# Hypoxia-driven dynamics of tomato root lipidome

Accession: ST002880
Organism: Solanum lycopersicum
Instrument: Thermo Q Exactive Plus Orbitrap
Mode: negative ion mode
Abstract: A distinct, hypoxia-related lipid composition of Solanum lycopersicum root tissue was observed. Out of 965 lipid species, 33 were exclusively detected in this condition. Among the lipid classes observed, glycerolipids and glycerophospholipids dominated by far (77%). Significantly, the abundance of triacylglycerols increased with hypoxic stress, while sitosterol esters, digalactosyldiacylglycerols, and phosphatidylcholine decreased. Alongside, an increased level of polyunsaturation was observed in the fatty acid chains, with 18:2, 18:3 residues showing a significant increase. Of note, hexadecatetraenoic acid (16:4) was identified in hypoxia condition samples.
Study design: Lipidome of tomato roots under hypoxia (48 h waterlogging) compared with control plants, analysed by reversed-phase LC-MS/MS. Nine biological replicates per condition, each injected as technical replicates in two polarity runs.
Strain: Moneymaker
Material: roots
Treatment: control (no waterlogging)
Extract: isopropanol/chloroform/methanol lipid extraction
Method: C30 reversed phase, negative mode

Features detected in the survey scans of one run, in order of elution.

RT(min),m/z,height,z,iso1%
17.74,112.9802,1.6e5,-,-
17.74,118.9315,1.2e5,-,-
17.74,200.8509,8.4e4,-,-
17.74,208.8849,4.7e4,-,-
17.77,117.9178,5.3e5,-,-
17.77,101.9228,1.4e5,-,-
17.80,134.9265,8.5e4,-,-
17.80,812.5816,4.8e4,-,-
17.82,112.9449,1.7e5,-,-
17.82,115.8793,1.2e5,-,-
17.82,744.5557,8.4e4,1,59
17.82,144.8652,7.2e4,-,-
17.82,116.8857,7.0e4,-,-
17.85,112.9977,7.4e4,-,-
17.85,307.9045,5.2e4,-,-
17.88,827.5901,1.5e5,1,44
17.90,130.9278,2.9e5,-,-
17.90,113.0228,2.2e5,-,-
17.90,116.9315,7.3e4,-,-
17.93,112.9460,1.6e5,-,-
17.93,160.9345,1.2e5,-,-
17.93,200.8841,6.0e4,-,-
17.96,158.8921,7.8e4,-,-
17.98,115.9228,9.8e4,-,-
18.01,113.0232,2.7e5,-,-
18.01,112.9804,2.0e5,-,-
18.01,991.6591,1.4e5,1,77
18.01,115.9602,1.2e5,-,-
18.01,144.9793,6.5e4,-,-
18.04,654.5681,7.8e4,1,42
18.06,756.5556,2.0e5,1,40
18.06,815.5912,5.6e4,-,-
18.09,158.9813,1.3e5,-,-
18.09,260.9164,5.6e4,-,-
18.12,828.5770,7.6e4,-,-
18.14,117.9178,4.5e5,-,-
18.14,256.9064,2.2e5,-,-
18.14,113.0240,1.2e5,-,-
18.14,248.9604,9.7e4,-,-
18.14,681.5126,9.2e4,1,57
18.14,159.0408,9.0e4,-,-
18.14,193.9308,6.1e4,-,-
18.14,928.6348,5.8e4,-,-
18.14,144.9799,4.7e4,-,-
18.17,259.9008,4.5e5,-,-
18.17,136.8905,3.9e5,-,-
18.17,201.8585,2.3e5,-,-
18.17,134.9207,1.9e5,-,-
18.17,135.8937,1.6e5,-,-
18.17,158.9682,1.3e5,-,-
18.17,115.9155,1.3e5,-,-
18.17,260.8992,1.1e5,-,-
18.17,198.8638,1.1e5,-,-
18.17,975.6281,1.0e5,-,-
18.17,115.9606,9.7e4,-,-
18.17,212.8491,7.3e4,-,-
18.17,150.8885,7.0e4,-,-
18.17,637.5057,6.1e4,-,-
18.17,103.9299,4.8e4,-,-
18.20,937.5341,3.4e5,1,85
18.20,112.9977,6.9e4,-,-
18.20,210.8483,6.5e4,-,-
18.20,132.8990,5.9e4,-,-
18.20,439.4162,4.8e4,-,-
18.22,814.6421,6.6e4,-,-
18.25,974.6244,1.5e5,-,-
18.25,543.4422,5.0e4,-,-
18.25,922.6397,4.8e4,-,-
18.33,840.5766,3.4e5,1,65
18.33,714.5081,3.2e5,1,43
18.33,103.6324,5.5e4,-,-
18.36,684.5794,5.6e4,-,-
18.41,112.9805,1.8e5,-,-
18.41,115.9155,1.2e5,-,-
18.41,158.8922,8.2e4,-,-
18.41,870.6232,7.7e4,-,-
18.44,709.5632,7.1e4,-,-
18.44,958.6905,6.6e4,1,74
18.44,119.9333,5.3e4,-,-
18.47,115.8794,1.2e5,-,-
18.47,119.9231,1.1e5,-,-
18.47,260.8992,1.1e5,-,-
18.47,158.9097,1.0e5,-,-
18.47,116.8859,7.2e4,-,-
18.47,246.8237,5.7e4,-,-
18.49,117.9178,4.9e5,-,-
18.49,134.9207,2.0e5,-,-
18.49,116.9234,7.1e4,-,-
18.52,113.0230,2.3e5,-,-
18.52,115.9155,1.2e5,-,-
18.52,160.9345,1.1e5,-,-
18.52,115.8784,1.1e5,-,-
18.52,332.8554,8.1e4,-,-
18.52,304.8991,5.1e4,-,-
18.54,842.5920,3.0e5,1,39
18.54,828.5769,2.9e5,1,54
18.54,203.8832,8.5e4,-,-
18.54,158.8922,8.0e4,-,-
18.54,417.8761,6.0e4,-,-
18.57,744.5559,2.2e5,1,48
18.60,112.9883,1.9e5,-,-
18.60,782.5714,7.6e4,-,-
18.62,112.9452,1.8e5,-,-
18.62,127.0388,1.1e5,-,-
18.65,112.9803,2.0e5,-,-
18.65,112.9976,8.2e4,-,-
18.68,332.8267,1.2e5,-,-
18.68,755.5686,5.4e4,-,-
18.71,113.0230,2.5e5,-,-
18.71,248.9604,8.7e4,-,-
18.71,331.8290,6.1e4,-,-
18.71,709.5629,5.4e4,-,-
18.73,343.8526,9.1e4,-,-
18.73,329.9019,4.8e4,-,-
18.76,846.6237,1.0e5,1,38
18.76,996.7072,5.1e4,1,58
18.79,844.6527,1.9e5,1,61
18.79,112.9462,1.5e5,-,-
18.79,723.5349,7.6e4,1,60
18.84,117.9178,4.8e5,-,-
18.84,609.5582,1.4e5,1,64
18.84,677.5452,5.5e4,-,-
18.87,160.9174,3.2e5,-,-
18.87,180.9726,9.9e4,-,-
18.87,115.8781,9.4e4,-,-
18.87,144.9587,8.4e4,-,-
18.87,144.9282,8.0e4,-,-
18.87,116.9680,7.5e4,-,-
18.87,144.9785,7.1e4,-,-
18.87,304.8989,5.6e4,-,-
18.87,193.9308,5.4e4,-,-
18.89,874.6632,3.0e5,1,61
18.89,131.9145,2.8e5,-,-
18.89,134.9207,2.0e5,-,-
18.89,228.9940,8.4e4,-,-
18.92,115.8796,1.1e5,-,-
18.92,158.9107,9.2e4,-,-
18.92,116.8869,7.0e4,-,-
18.92,116.9315,6.9e4,-,-
18.95,112.9462,1.4e5,-,-
18.95,115.9605,9.7e4,-,-
18.95,490.7864,5.4e4,-,-
18.97,782.5711,3.2e5,1,49
18.97,112.9805,1.7e5,-,-
18.97,201.8585,1.7e5,-,-
18.97,209.8494,7.5e4,-,-
18.97,158.8921,6.6e4,-,-
19.00,112.9977,7.2e4,-,-
19.00,206.8503,6.4e4,-,-
19.00,150.8885,5.2e4,-,-
19.00,617.5525,5.2e4,-,-
19.03,157.9001,1.2e5,-,-
19.05,158.9898,6.6e4,-,-
19.05,728.5255,5.6e4,-,-
19.08,946.6913,2.4e5,1,51
19.08,115.9153,1.2e5,-,-
19.08,144.9161,6.7e4,-,-
19.11,112.9804,1.9e5,-,-
19.11,158.9680,1.3e5,-,-
19.11,101.9400,1.2e5,-,-
19.11,796.5867,1.2e5,1,69
19.11,956.6138,9.9e4,1,60
19.13,130.9278,3.4e5,-,-
19.13,147.9202,2.7e5,-,-
19.13,910.6239,5.6e4,-,-
19.13,115.9249,5.2e4,-,-
19.19,158.9090,9.6e4,-,-
19.19,158.8922,8.8e4,-,-
19.24,919.5013,5.3e4,1,56
19.27,644.1810,1.3e5,1,34
19.27,112.9976,7.6e4,-,-
19.27,783.5639,5.6e4,-,-
19.29,668.5843,1.6e5,1,45
19.29,736.5715,9.6e4,1,46
19.32,144.9164,6.6e4,-,-
19.35,116.9321,6.5e4,-,-
19.35,177.8837,4.8e4,-,-
19.40,115.9154,1.3e5,-,-
19.40,160.9901,1.2e5,-,-
19.40,127.0389,9.3e4,-,-
19.40,144.9163,7.2e4,-,-
19.43,854.5920,2.5e5,1,42
19.43,874.6636,2.4e5,1,53
19.43,112.9803,1.9e5,-,-
19.43,868.6079,1.4e5,1,60
19.43,872.6380,8.2e4,-,-
19.45,144.9282,7.0e4,-,-
19.45,822.6025,6.1e4,-,-
19.48,583.1366,1.4e5,-,-
19.48,274.8960,9.1e4,-,-
19.51,116.9312,6.3e4,-,-
19.56,115.8785,1.1e5,-,-
19.59,766.5821,5.2e5,1,50
19.59,812.5723,4.7e5,1,52
19.59,884.6394,2.9e5,1,57
19.59,652.5876,7.4e4,-,-
19.59,798.5200,6.7e4,-,-
19.59,119.9332,5.1e4,-,-
19.61,112.9805,1.9e5,-,-
19.64,113.0223,1.5e5,-,-
